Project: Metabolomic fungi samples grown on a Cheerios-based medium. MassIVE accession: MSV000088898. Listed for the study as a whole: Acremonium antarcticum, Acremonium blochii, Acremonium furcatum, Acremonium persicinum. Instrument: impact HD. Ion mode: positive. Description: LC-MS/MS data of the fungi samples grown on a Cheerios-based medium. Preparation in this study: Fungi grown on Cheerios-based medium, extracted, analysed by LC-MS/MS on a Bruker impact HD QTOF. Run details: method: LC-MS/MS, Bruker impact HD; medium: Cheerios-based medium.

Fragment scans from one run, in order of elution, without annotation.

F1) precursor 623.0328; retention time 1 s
S [over 20%]: 623.032,540.006,477.989,558.017
M [5 to 20%]: 393.971,475.992,455.988,541.008,415.972,413.975,331.954,351.962,289.943
W [up to 5%]: 457.984,373.963,478.995,287.946,333.946,267.945

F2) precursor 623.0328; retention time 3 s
S [over 20%]: 623.032,540.005,477.990,558.017
M [5 to 20%]: 475.992,393.969,455.986,415.974,413.976,541.009,331.954,457.984,351.958,289.943,395.966
W [up to 5%]: 333.948,353.959,373.967

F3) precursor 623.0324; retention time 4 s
S [over 20%]: 623.031,540.006,477.990,558.016
M [5 to 20%]: 393.970,475.994,455.987,415.973,413.976,331.952,541.010,351.961,289.943,457.982,291.938,353.953
W [up to 5%]: 287.947,125.990,373.965

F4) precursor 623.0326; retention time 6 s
S [over 20%]: 623.033,540.006,558.015,477.991
M [5 to 20%]: 475.993,455.985,393.970,415.973,413.978,541.011,331.954,289.944,351.960
W [up to 5%]: 457.983,373.964,478.995

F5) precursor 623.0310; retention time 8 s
S [over 20%]: 623.032,540.006,477.988,558.014,393.971
M [5 to 20%]: 455.988,475.994,415.972,413.977,331.952,541.011,289.943,559.016
W [up to 5%]: 457.984,353.957,351.958,478.985,290.927,333.951

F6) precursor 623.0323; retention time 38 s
S [over 20%]: 623.033,540.007,558.016,477.989
M [5 to 20%]: 393.971,455.987,475.993,415.971,413.977,331.951,541.006,351.958,457.983,289.941
W [up to 5%]: 353.952,411.982,287.948,291.942,478.980,395.968

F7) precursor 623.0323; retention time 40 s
S [over 20%]: 623.031,540.007,477.990,558.017
M [5 to 20%]: 393.970,475.991,455.989,413.976,415.973,541.007,331.953,351.961,289.942,478.985
W [up to 5%]: 457.982,373.960,333.949,349.962

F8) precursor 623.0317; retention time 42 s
S [over 20%]: 623.033,540.006,477.990,558.017
M [5 to 20%]: 393.971,455.988,475.992,331.953,541.007,415.974,413.977,457.987,351.960,289.942
W [up to 5%]: 353.955,269.938,290.929,329.962,395.968,559.016,309.951

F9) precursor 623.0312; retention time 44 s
S [over 20%]: 623.032,540.006,477.990,558.016
M [5 to 20%]: 475.993,393.972,455.987,413.977,415.973,541.006,351.962,331.952,289.941
W [up to 5%]: 457.986,352.942,267.941

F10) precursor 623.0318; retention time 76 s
S [over 20%]: 623.031,540.005,477.990,558.017,393.971
M [5 to 20%]: 475.993,455.986,413.974,541.006,415.973,351.960,331.954
W [up to 5%]: 478.986,476.999,353.954,329.959,125.991,457.983,287.949,290.925,333.949,395.966

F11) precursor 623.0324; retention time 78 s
S [over 20%]: 623.033,540.005,477.991,558.018
M [5 to 20%]: 475.993,393.969,455.989,415.972,413.978,331.954,541.012,351.961,457.985,478.984,353.954
W [up to 5%]: 289.944,333.950,287.948,291.940

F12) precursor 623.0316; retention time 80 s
S [over 20%]: 623.033,540.006,477.988,558.018
M [5 to 20%]: 393.969,455.988,475.993,415.973,351.960,413.975,331.954,541.009,289.942,457.984
W [up to 5%]: 373.969,353.952

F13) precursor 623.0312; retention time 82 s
S [over 20%]: 623.032,540.005,477.990,558.017
M [5 to 20%]: 475.993,393.971,455.987,413.974,541.006,415.972,331.951,289.942,351.962
W [up to 5%]: 559.022,287.946,373.966,329.955

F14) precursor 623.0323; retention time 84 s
S [over 20%]: 623.032,540.005,477.990,558.016
M [5 to 20%]: 475.992,393.969,455.988,413.977,541.011,331.955,415.972,351.958,289.943,125.991
W [up to 5%]: 457.984,333.950,559.017,329.958

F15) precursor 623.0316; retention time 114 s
S [over 20%]: 623.033,540.005,558.016,477.988
M [5 to 20%]: 393.970,475.994,415.971,413.975,455.986,541.010,351.959,331.953
W [up to 5%]: 457.982

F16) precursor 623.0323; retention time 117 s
S [over 20%]: 623.032,540.007,477.989,558.015
M [5 to 20%]: 475.992,455.985,541.006,393.969,413.977,415.970,331.953,351.961
W [up to 5%]: 269.937,457.982,289.945,290.928

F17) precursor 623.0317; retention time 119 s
S [over 20%]: 623.032,540.005,477.988,558.018
M [5 to 20%]: 393.971,475.993,455.986,413.977,415.971,541.005,289.941,331.956,351.959,287.947,457.984
W [up to 5%]: 478.985,333.949,291.936,353.953

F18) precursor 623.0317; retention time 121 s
S [over 20%]: 623.033,540.004,477.989,558.017
M [5 to 20%]: 475.990,455.988,393.969,413.975,415.973,541.011,351.956,457.985,289.943,331.956,269.936
W [up to 5%]: 291.940,478.991

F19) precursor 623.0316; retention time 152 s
S [over 20%]: 623.032,540.006,558.016,477.989
M [5 to 20%]: 475.995,455.986,413.978,393.970,541.009,415.973,331.954,353.957,351.957,457.984
W [up to 5%]: 559.020,289.940,269.932,287.947

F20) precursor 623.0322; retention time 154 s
S [over 20%]: 623.032,540.006,477.988,558.017
M [5 to 20%]: 393.972,455.988,475.993,413.976,541.012,331.951,415.974
W [up to 5%]: 289.943,457.984,351.959,269.939

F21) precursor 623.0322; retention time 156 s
S [over 20%]: 623.032,540.006,477.989,558.016
M [5 to 20%]: 475.993,393.970,455.986,415.972,413.978,541.009,351.958,457.985,331.955
W [up to 5%]: 289.941,353.955,559.021,329.958

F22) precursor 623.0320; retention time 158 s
S [over 20%]: 623.031,540.004,477.989,558.018
M [5 to 20%]: 455.987,475.993,393.971,413.978,415.971,457.984,331.953,351.958,541.009
W [up to 5%]: 395.963,478.989

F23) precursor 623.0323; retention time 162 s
S [over 20%]: 623.031,540.006,477.987,558.015
M [5 to 20%]: 475.994,455.984,393.970,413.977,415.976,541.005,331.953
W [up to 5%]: 457.985,351.959,245.936,478.991,289.939

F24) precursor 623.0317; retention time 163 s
S [over 20%]: 623.033,540.005,558.018,477.990
M [5 to 20%]: 393.970,475.992,455.989,541.009,413.976,415.974,331.954,457.983,351.957
W [up to 5%]: 559.023,289.947,373.965,395.966,267.942

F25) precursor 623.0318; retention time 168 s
S [over 20%]: 623.031,540.005,477.989,558.015
M [5 to 20%]: 475.992,455.985,393.968,541.012,413.975,415.972,331.953,351.958,156.011,285.022
W [up to 5%]: 341.156,289.942

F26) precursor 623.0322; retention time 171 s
S [over 20%]: 623.030,540.006,558.015,477.989
M [5 to 20%]: 393.969,475.993,455.987,415.970,413.974,541.009,351.961,289.943,333.948,457.984
W [up to 5%]: 331.954,353.956,478.991,559.021

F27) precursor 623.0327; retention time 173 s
S [over 20%]: 623.033,540.006,477.989,558.016
M [5 to 20%]: 475.995,393.970,455.987,541.008,331.954,413.977,415.975,395.968,289.945,351.960
W [up to 5%]: 478.990,457.985,269.940

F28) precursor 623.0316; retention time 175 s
S [over 20%]: 623.032,540.006,558.016
M [5 to 20%]: 477.992,475.993,455.985,393.970,413.977,415.973,351.961,541.006,331.954
W [up to 5%]: 457.986,353.956,395.965

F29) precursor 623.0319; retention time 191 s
S [over 20%]: 623.031,540.005,477.988,558.016
M [5 to 20%]: 475.993,393.972,455.987,415.971,413.974,331.956,541.006,353.957,329.099
W [up to 5%]: 287.945,457.981,559.018,478.984,289.941,333.947,351.959

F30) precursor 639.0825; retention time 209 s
S [over 20%]: 320.045,322.042
M [5 to 20%]: 321.048,305.021
W [up to 5%]: 323.045,307.016
